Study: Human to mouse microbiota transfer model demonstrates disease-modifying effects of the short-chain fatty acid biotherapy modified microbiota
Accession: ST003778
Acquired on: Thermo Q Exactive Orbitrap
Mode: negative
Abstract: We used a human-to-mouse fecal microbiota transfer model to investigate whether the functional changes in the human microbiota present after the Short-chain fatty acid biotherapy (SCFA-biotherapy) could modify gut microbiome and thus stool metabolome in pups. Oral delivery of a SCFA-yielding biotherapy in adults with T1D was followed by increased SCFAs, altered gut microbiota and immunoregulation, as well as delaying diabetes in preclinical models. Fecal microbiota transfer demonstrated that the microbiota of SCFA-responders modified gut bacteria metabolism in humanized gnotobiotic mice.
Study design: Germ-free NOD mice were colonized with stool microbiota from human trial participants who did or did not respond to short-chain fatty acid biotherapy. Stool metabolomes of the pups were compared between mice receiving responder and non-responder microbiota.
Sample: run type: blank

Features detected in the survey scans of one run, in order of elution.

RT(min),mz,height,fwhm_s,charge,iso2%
10.09,117.056,3.8e4,16,-,-
10.09,130.051,3.7e4,41,-,-
10.10,325.904,6.8e4,18,-,-
10.12,100.978,9.4e4,14,-,-
10.12,333.885,5.7e4,7,-,-
10.12,769.770,5.2e4,12,-,-
10.12,939.697,4.0e4,5,-,-
10.12,187.061,3.6e4,8,-,-
10.13,932.689,5.3e4,6,-,-
10.13,855.723,5.3e4,18,-,-
10.13,799.728,5.3e4,18,-,-
10.13,905.692,4.3e4,15,-,-
10.15,365.874,4.3e4,5,-,-
10.15,118.051,3.7e4,12,-,-
10.17,693.764,8.4e4,49,-,-
10.17,780.752,7.5e4,36,-,-
10.17,726.747,5.6e4,40,-,-
10.17,384.875,5.1e4,23,-,-
10.17,894.696,4.5e4,12,-,-
10.17,390.375,4.1e4,23,-,-
10.17,761.477,4.0e4,16,-,-
10.18,100.997,7.3e4,15,-,-
10.18,237.091,6.8e4,48,-,-
10.18,947.676,6.3e4,47,-,-
10.18,295.405,5.7e4,17,-,-
10.18,779.730,5.4e4,13,-,-
10.18,91.638,4.3e4,7,-,-
10.18,772.243,4.1e4,25,-,-
10.18,112.040,4.1e4,20,-,-
10.18,524.829,3.8e4,36,-,-
10.18,789.402,3.8e4,8,-,-
10.20,970.682,1.0e5,37,-,-
10.20,100.973,7.9e4,29,-,-
10.20,156.031,6.7e4,29,-,-
10.20,386.869,3.9e4,25,-,-
10.21,100.994,8.0e4,6,-,-
10.21,352.894,5.2e4,40,-,-
10.21,163.061,4.3e4,32,-,-
10.21,314.917,3.6e4,34,-,-
10.23,749.759,4.9e4,55,-,-
10.23,580.314,4.7e4,25,-,-
10.23,769.762,4.5e4,11,-,-
10.23,373.225,4.2e4,7,-,-
10.23,140.072,4.0e4,13,-,-
10.24,752.073,4.2e4,23,-,-
10.26,368.885,9.7e4,12,-,-
10.26,927.679,5.0e4,25,-,-
10.26,672.823,4.9e4,6,-,-
10.26,811.756,4.6e4,12,-,-
10.26,95.985,4.0e4,13,-,-
10.26,221.801,3.6e4,7,-,-
10.27,144.971,9.8e4,9,-,-
10.27,91.638,4.0e4,5,-,-
10.29,133.046,6.3e4,22,-,-
10.29,534.824,5.0e4,14,-,-
10.29,798.799,4.6e4,13,-,-
10.29,267.233,3.6e4,4,-,-
10.31,100.978,1.3e5,19,-,-
10.31,556.805,1.3e5,97,-,-
10.31,106.041,1.1e5,4,-,-
10.31,144.964,6.1e4,16,-,-
10.31,333.885,4.6e4,8,-,-
10.31,597.386,4.6e4,56,-,-
10.31,704.763,4.1e4,15,-,-
10.31,481.842,4.1e4,23,-,-
10.31,524.867,3.8e4,30,-,-
10.31,122.958,3.6e4,8,-,-
10.32,470.838,1.1e5,56,-,-
10.32,250.920,7.5e4,24,-,-
10.32,702.784,5.3e4,8,-,-
10.32,643.795,5.3e4,34,-,-
10.32,439.851,4.9e4,20,-,-
10.32,630.832,4.7e4,12,-,-
10.32,580.814,4.3e4,15,-,-
10.32,633.295,3.9e4,10,-,-
10.32,320.902,3.8e4,19,-,-
10.34,576.803,1.0e5,90,-,-
10.34,515.850,7.5e4,15,-,-
10.34,799.731,4.8e4,20,-,-
10.35,705.797,4.9e4,35,-,-
10.35,91.638,4.1e4,8,-,-
10.37,102.990,1.4e5,41,-,-
10.37,683.815,5.7e4,15,-,-
10.37,345.379,4.2e4,8,-,-
10.37,119.050,4.0e4,23,-,-
10.38,767.412,5.2e4,27,-,-
10.38,91.022,3.8e4,8,-,-
10.40,747.790,5.2e4,21,-,-
10.40,730.086,4.4e4,5,-,-
10.40,483.947,4.3e4,21,-,-
10.40,160.040,3.6e4,11,-,-
10.42,144.971,1.1e5,4,-,-
10.42,239.929,3.7e4,21,-,-
10.43,686.278,5.0e4,39,-,-
10.43,143.071,4.6e4,29,-,-
10.43,1003.664,4.4e4,12,-,-
10.45,334.879,4.4e4,4,-,-
10.46,694.807,6.1e4,10,-,-
10.46,386.868,5.5e4,12,-,-
10.46,91.638,4.8e4,9,-,-
